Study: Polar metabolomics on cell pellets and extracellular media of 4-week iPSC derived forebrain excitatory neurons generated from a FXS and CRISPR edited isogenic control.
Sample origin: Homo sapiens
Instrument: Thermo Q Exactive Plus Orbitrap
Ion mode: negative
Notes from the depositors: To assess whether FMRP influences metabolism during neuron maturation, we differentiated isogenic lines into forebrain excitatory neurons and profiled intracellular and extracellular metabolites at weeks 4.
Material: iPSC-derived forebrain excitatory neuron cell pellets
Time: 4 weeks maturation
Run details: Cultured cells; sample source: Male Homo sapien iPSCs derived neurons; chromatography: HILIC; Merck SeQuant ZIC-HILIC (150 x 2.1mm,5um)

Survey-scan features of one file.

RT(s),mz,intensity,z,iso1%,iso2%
209,92.024,2.3e6,-,-,-
209,121.051,2.2e6,1,5,-
209,171.067,2.1e6,1,9,-
209,122.035,2.0e6,-,-,-
209,133.051,2.0e6,1,7,-
209,136.051,1.9e6,1,7,-
209,123.055,1.7e6,1,5,-
209,159.067,1.7e6,1,10,-
209,150.066,1.6e6,1,8,-
209,163.062,1.6e6,1,7,-
209,107.024,1.5e6,-,-,-
209,124.051,1.5e6,-,-,-
209,90.008,1.4e6,-,-,-
209,186.078,1.4e6,1,12,9
209,175.062,1.3e6,-,-,-
209,82.040,1.3e6,-,-,-
209,147.067,1.2e6,1,9,14
209,81.044,1.2e6,-,-,-
209,99.019,1.2e6,-,-,-
210,167.979,1.7e6,-,-,-
213,87.044,1.8e6,-,-,-
214,106.040,1.7e7,-,-,-
217,82.029,1.9e6,-,-,-
217,123.055,1.8e6,1,7,-
222,132.056,3.8e6,-,-,-
245,106.040,1.7e7,1,6,2
245,107.035,7.7e6,1,5,-
245,132.056,4.1e6,-,-,-
245,145.051,3.4e6,1,8,5
245,131.035,2.5e6,1,7,23
245,91.029,2.4e6,-,-,-
245,130.040,2.0e6,1,7,9
245,118.040,2.0e6,1,6,-
245,157.051,1.8e6,1,7,-
245,171.067,1.8e6,1,10,-
245,134.035,1.6e6,1,8,-
245,159.067,1.3e6,1,7,-
252,132.056,2.9e6,-,-,-
255,110.975,1.7e6,-,-,-
256,94.979,2.9e6,-,-,-
259,106.040,1.5e7,-,-,-
261,136.051,1.5e6,-,-,-
262,83.024,3.8e6,-,-,-
264,218.103,1.4e7,-,-,-
264,73.028,1.4e6,-,-,-
271,219.106,1.5e6,-,-,-
272,148.051,3.2e6,1,9,-
274,107.035,1.4e7,1,5,-
274,145.051,7.3e6,1,8,-
274,132.056,6.7e6,1,8,2
274,91.029,5.4e6,-,-,-
274,131.035,4.5e6,-,-,-
274,120.056,3.5e6,1,7,4
274,130.040,3.3e6,1,7,-
274,118.040,3.2e6,1,6,4
274,157.051,3.1e6,1,9,-
274,105.045,3.0e6,1,8,62
274,171.067,2.9e6,1,10,-
274,121.051,2.8e6,1,5,-
274,122.035,2.7e6,1,5,-
274,133.051,2.5e6,1,6,-
274,136.051,2.5e6,1,9,-
274,163.062,2.4e6,-,-,-
274,123.055,2.4e6,1,7,-
274,150.066,2.3e6,-,-,-
274,186.078,2.0e6,1,9,9
274,147.067,2.0e6,-,-,-
274,90.008,1.9e6,-,-,-
274,99.019,1.8e6,-,-,-
274,162.066,1.6e6,-,-,-
274,93.008,1.5e6,-,-,-
274,189.078,1.4e6,-,-,-
274,198.078,1.4e6,1,9,-
274,172.062,1.4e6,-,-,-
274,121.040,1.3e6,1,7,11
274,144.056,1.3e6,1,11,47
274,149.046,1.3e6,-,-,-
274,177.077,1.3e6,1,9,-
274,146.071,1.2e6,-,-,-
274,146.035,1.2e6,-,-,-
281,136.051,2.3e6,-,-,-
284,94.989,2.5e6,-,-,-
286,106.040,2.8e7,-,-,-
288,164.071,6.5e7,1,10,-
289,147.044,2.6e6,-,-,-
292,83.024,9.3e6,1,4,-
292,109.040,9.1e6,-,-,-
292,132.056,7.2e6,-,-,-
292,134.035,3.5e6,1,7,-
292,92.024,3.4e6,-,-,-
292,82.029,3.4e6,-,-,-
292,148.051,3.4e6,-,-,-
292,122.035,2.8e6,-,-,-
292,136.051,2.8e6,1,8,-
292,123.055,2.4e6,-,-,-
292,159.067,2.4e6,1,10,-
292,81.044,2.2e6,1,4,-
292,82.040,2.1e6,-,-,-
292,124.051,2.1e6,1,5,-
292,107.024,2.0e6,1,7,-
292,99.019,1.8e6,-,-,-
292,175.062,1.8e6,-,-,-
292,110.035,1.7e6,-,-,-
292,95.024,1.6e6,-,-,-
292,108.019,1.5e6,-,-,-
292,86.023,1.3e6,-,-,-
292,138.066,1.2e6,-,-,-
292,111.055,1.2e6,-,-,-
298,132.056,5.0e6,-,-,-
298,91.029,5.0e6,-,-,-
298,136.051,2.3e6,-,-,-
298,98.024,1.5e6,-,-,-
299,89.023,5.0e6,1,4,-
306,132.056,5.7e6,-,-,-
306,91.029,5.0e6,1,6,-
306,148.051,3.0e6,-,-,-
306,136.051,2.3e6,-,-,-
306,133.051,2.1e6,-,-,-
306,147.067,1.7e6,1,9,10
306,121.040,1.4e6,-,-,-
311,128.034,1.9e6,-,-,-
315,196.072,2.7e7,1,9,-
322,83.024,6.0e6,1,3,-
322,132.056,4.7e6,-,-,-
322,91.029,3.7e6,-,-,-
322,82.028,2.3e6,-,-,-
322,92.024,2.1e6,-,-,-
322,130.040,1.9e6,1,7,-
322,124.051,1.3e6,-,-,-
322,147.067,1.3e6,-,-,-
323,136.051,2.1e6,-,-,-
327,128.034,6.2e6,1,6,-
327,94.979,4.7e6,-,-,-
328,435.176,2.2e6,1,11,-
329,131.090,4.6e6,-,-,-
329,89.023,1.5e6,-,-,-
329,114.055,1.4e6,-,-,-
330,132.056,2.4e6,-,-,-
331,434.172,1.2e7,-,-,-
332,237.091,2.0e8,1,9,4
332,130.086,7.6e7,-,-,-
332,475.191,9.0e6,1,19,8
332,109.040,1.9e6,-,-,-
332,238.090,1.2e6,-,-,-
337,94.979,5.0e6,-,-,-
342,148.043,2.4e6,-,-,-
343,203.082,1.1e7,1,12,-
344,497.173,2.3e6,1,20,-
346,411.057,1.7e6,1,14,10
347,132.056,3.0e6,-,-,-
347,92.024,1.8e6,-,-,-
347,136.051,1.5e6,-,-,-
347,82.028,1.5e6,-,-,-
350,146.045,4.8e6,1,6,-
356,416.098,3.6e6,-,-,-
356,89.023,1.4e6,-,-,-
357,94.979,5.1e6,-,-,-
370,107.035,1.5e7,1,4,-
370,145.051,7.7e6,1,8,4
370,109.040,7.4e6,1,5,-
370,132.056,6.6e6,1,8,1
370,131.035,5.8e6,1,7,18
370,83.024,5.7e6,1,4,-
370,91.029,4.9e6,1,6,-
370,118.040,3.7e6,1,7,-
370,148.051,3.6e6,1,8,-
370,157.051,3.5e6,1,8,-
370,130.040,3.5e6,1,7,11
370,134.035,3.5e6,1,7,-
370,120.056,3.4e6,1,7,-
370,122.035,3.2e6,1,5,-
370,171.067,3.2e6,1,11,-
370,136.051,3.1e6,-,-,-
370,105.045,3.1e6,-,-,-
370,92.024,2.9e6,-,-,-
370,121.051,2.8e6,-,-,-
370,133.051,2.7e6,1,3,-
370,163.062,2.5e6,1,6,-
370,159.067,2.4e6,1,9,-
370,90.009,2.2e6,-,-,-
370,175.062,2.2e6,1,7,-
370,186.078,2.1e6,1,8,10
370,150.066,2.0e6,1,7,-
370,147.067,2.0e6,-,-,-
370,82.029,2.0e6,-,-,-
370,107.024,1.9e6,-,-,-
370,107.043,1.9e6,1,12,-
370,124.051,1.7e6,-,-,-
370,189.078,1.7e6,1,8,-
370,162.066,1.7e6,-,-,-
370,144.056,1.6e6,-,-,-
370,121.040,1.5e6,-,-,-
370,93.008,1.5e6,-,-,-
370,172.062,1.5e6,-,-,-
370,187.062,1.5e6,-,-,-
370,149.046,1.4e6,-,-,-
370,198.078,1.4e6,-,-,-
370,110.035,1.4e6,-,-,-
370,202.073,1.3e6,-,-,-
370,95.024,1.3e6,-,-,-
370,173.046,1.3e6,-,-,-
370,108.019,1.3e6,-,-,-
370,177.077,1.3e6,-,-,-
370,160.051,1.2e6,-,-,-
370,146.035,1.2e6,-,-,-
370,146.071,1.2e6,-,-,-
376,83.024,2.4e6,-,-,-
379,94.979,6.3e6,-,-,-
380,116.071,4.7e7,1,6,-
383,106.040,1.1e7,-,-,-
385,89.023,1.3e6,-,-,-
387,114.055,8.1e7,1,5,-
389,106.040,1.7e7,1,6,2
390,107.035,8.3e6,1,4,-
390,130.086,7.5e6,-,-,-
390,83.024,5.1e6,-,-,-
390,145.051,4.6e6,-,-,-
390,132.056,3.7e6,1,7,-
390,91.029,3.1e6,1,5,-
390,131.035,2.8e6,1,6,20
390,148.051,2.3e6,1,8,-
390,122.035,2.1e6,-,-,-
390,92.024,2.1e6,-,-,-
390,134.035,2.1e6,-,-,-
390,136.051,1.9e6,-,-,-
390,172.957,1.9e6,-,-,-
390,82.029,1.9e6,-,-,-
390,157.051,1.8e6,-,-,-
390,120.056,1.7e6,1,6,-
390,130.040,1.7e6,1,8,9
390,118.040,1.6e6,1,6,-
390,105.045,1.6e6,1,9,67
390,171.067,1.6e6,-,-,-
390,163.062,1.5e6,-,-,-
390,121.051,1.5e6,-,-,-
390,133.051,1.4e6,-,-,-
390,82.040,1.4e6,-,-,-
390,159.067,1.3e6,-,-,-
390,107.024,1.3e6,-,-,-
390,150.066,1.3e6,-,-,-
390,124.051,1.2e6,-,-,-
390,123.055,1.2e6,-,-,-
392,94.979,8.0e6,-,-,-
395,115.058,7.2e6,-,-,-
396,114.055,1.3e8,1,0,-
399,383.123,1.5e6,1,20,-
400,180.066,1.3e7,1,10,-
402,170.996,2.2e6,1,4,5
409,106.040,1.8e7,1,6,2
409,107.035,8.5e6,1,4,-
409,109.040,4.8e6,1,5,-
409,132.056,4.3e6,1,8,-
409,145.051,3.9e6,1,9,5
409,131.035,3.0e6,1,7,22
409,91.029,2.8e6,1,6,-
409,118.040,2.2e6,1,6,-
409,157.051,2.1e6,-,-,-
409,120.056,2.1e6,1,7,-
409,130.040,2.0e6,1,8,10
409,171.067,2.0e6,1,10,-
409,148.051,1.8e6,1,8,-
409,92.024,1.7e6,-,-,-
409,134.035,1.7e6,-,-,-
409,105.045,1.7e6,1,9,62
409,122.035,1.7e6,-,-,-
409,121.051,1.6e6,-,-,-
409,136.051,1.6e6,1,5,-
409,133.051,1.4e6,-,-,-
409,163.062,1.4e6,-,-,-
409,159.067,1.3e6,1,9,-
409,90.008,1.3e6,-,-,-
409,175.062,1.2e6,-,-,-
410,83.024,4.4e6,-,-,-
410,82.029,1.7e6,-,-,-
419,94.979,5.3e6,-,-,-
420,106.040,8.5e6,-,-,-
426,106.040,1.4e7,1,6,-
426,107.035,5.4e6,-,-,-
426,109.040,3.2e6,1,5,-
426,132.056,3.0e6,1,8,-
426,145.051,2.8e6,-,-,-
426,131.035,2.1e6,-,-,-
426,91.029,2.1e6,-,-,-
426,148.051,1.6e6,-,-,-
426,118.040,1.6e6,-,-,-
426,157.051,1.5e6,-,-,-
426,134.035,1.4e6,-,-,-
426,120.056,1.4e6,-,-,-
426,130.040,1.4e6,-,-,-
426,171.067,1.3e6,-,-,-
426,122.035,1.3e6,-,-,-
426,133.051,1.2e6,-,-,-
428,226.996,6.0e6,1,7,35
429,80.916,1.9e6,-,-,-
429,78.918,1.7e6,-,-,-
432,135.029,2.6e6,1,4,-
433,285.046,5.2e6,1,6,2
433,245.043,2.0e6,1,7,2
435,284.050,1.2e6,-,-,-
436,83.024,4.7e6,-,-,-
436,145.051,3.4e6,-,-,-
436,122.035,2.0e6,-,-,-
436,92.024,1.9e6,-,-,-
436,136.051,1.9e6,-,-,-
436,163.062,1.5e6,-,-,-
436,82.029,1.5e6,-,-,-
436,107.024,1.3e6,-,-,-
436,93.008,1.3e6,-,-,-
436,124.051,1.2e6,-,-,-
438,217.048,2.0e7,-,-,-
438,219.045,6.8e6,-,-,-
438,181.071,4.0e6,1,6,-
439,96.969,7.1e6,-,-,-
439,94.924,2.1e6,-,-,-
440,218.051,1.4e6,-,-,-
445,130.888,3.2e6,1,12,39
446,128.891,2.9e6,1,14,-
448,92.927,3.5e6,-,-,-
448,107.035,3.2e6,-,-,-
448,94.924,2.4e6,-,-,-
448,232.925,1.8e6,-,-,-
448,145.051,1.8e6,-,-,-
448,198.954,1.4e6,-,-,-
449,208.934,5.9e6,-,-,-
449,98.966,3.4e6,-,-,-
449,210.931,2.1e6,-,-,-
449,286.912,1.9e6,-,-,-
449,176.056,1.6e6,-,-,-
450,308.099,1.5e7,1,11,2
450,128.034,4.7e6,-,-,-
450,89.023,2.2e6,-,-,-
450,142.050,2.1e6,1,5,-
450,117.018,1.9e6,1,5,-
452,215.032,5.1e6,1,8,34
452,226.996,6.1e6,1,6,35
453,139.984,5.6e6,-,-,-
456,72.008,1.4e6,-,-,-
458,74.023,7.4e6,-,-,-
458,94.979,5.7e6,-,-,-
458,88.039,2.9e6,-,-,-
459,195.050,2.3e7,1,6,1
459,107.035,3.4e6,-,-,-
459,245.095,2.4e6,1,9,-
459,145.051,1.9e6,-,-,-
459,83.024,1.9e6,-,-,-
459,132.056,1.6e6,-,-,-
460,118.050,1.1e8,-,-,-
460,106.040,7.3e6,1,5,-
460,259.091,1.8e6,1,8,1
462,139.984,1.3e7,1,2,10
463,119.053,4.9e6,1,12,-
463,142.998,1.5e6,1,6,-
466,88.039,1.7e7,-,-,-
468,94.979,6.6e6,-,-,-
468,130.086,5.2e6,1,7,-
468,128.034,3.4e6,-,-,-
469,130.050,5.3e6,1,6,-
469,130.061,4.3e6,1,5,-
469,387.166,1.9e6,1,11,3
470,88.039,1.9e7,1,3,-
470,171.006,7.0e6,1,4,-
470,318.096,3.8e6,1,10,-
470,197.021,1.4e6,-,-,-
472,256.096,1.8e6,1,9,-
476,154.061,1.8e7,1,8,1
476,112.050,7.8e6,1,5,-
476,175.024,6.1e6,1,8,-
477,188.056,1.1e7,1,8,-
477,108.011,2.4e6,-,-,-
477,193.035,1.7e6,1,7,-
479,145.061,7.8e7,1,0,-
479,127.050,5.8e6,1,6,-
479,146.064,4.4e6,1,2,-
479,89.023,1.9e6,-,-,-
480,202.072,2.0e6,1,9,-
482,124.006,1.5e7,1,3,4
482,131.045,2.1e6,1,7,-
485,466.124,3.3e6,1,15,4
486,107.035,6.8e6,1,4,-
486,109.040,3.2e6,1,8,-
486,145.052,3.1e6,-,-,-
486,132.056,3.1e6,1,7,-
486,487.179,2.5e6,1,19,5
486,102.055,1.9e6,-,-,-
486,91.029,1.9e6,-,-,-
486,118.040,1.7e6,-,-,-
486,134.035,1.5e6,-,-,-
486,122.035,1.4e6,-,-,-
486,120.056,1.4e6,-,-,-
486,148.051,1.4e6,-,-,-
486,157.051,1.3e6,-,-,-
486,121.040,1.3e6,-,-,-
486,121.051,1.3e6,-,-,-
486,105.045,1.2e6,-,-,-
486,171.067,1.2e6,-,-,-
489,130.086,5.4e6,-,-,-
489,540.055,1.5e6,-,-,-
489,662.103,1.4e6,-,-,-
490,341.109,2.8e6,1,14,-
494,106.040,1.6e7,1,5,-
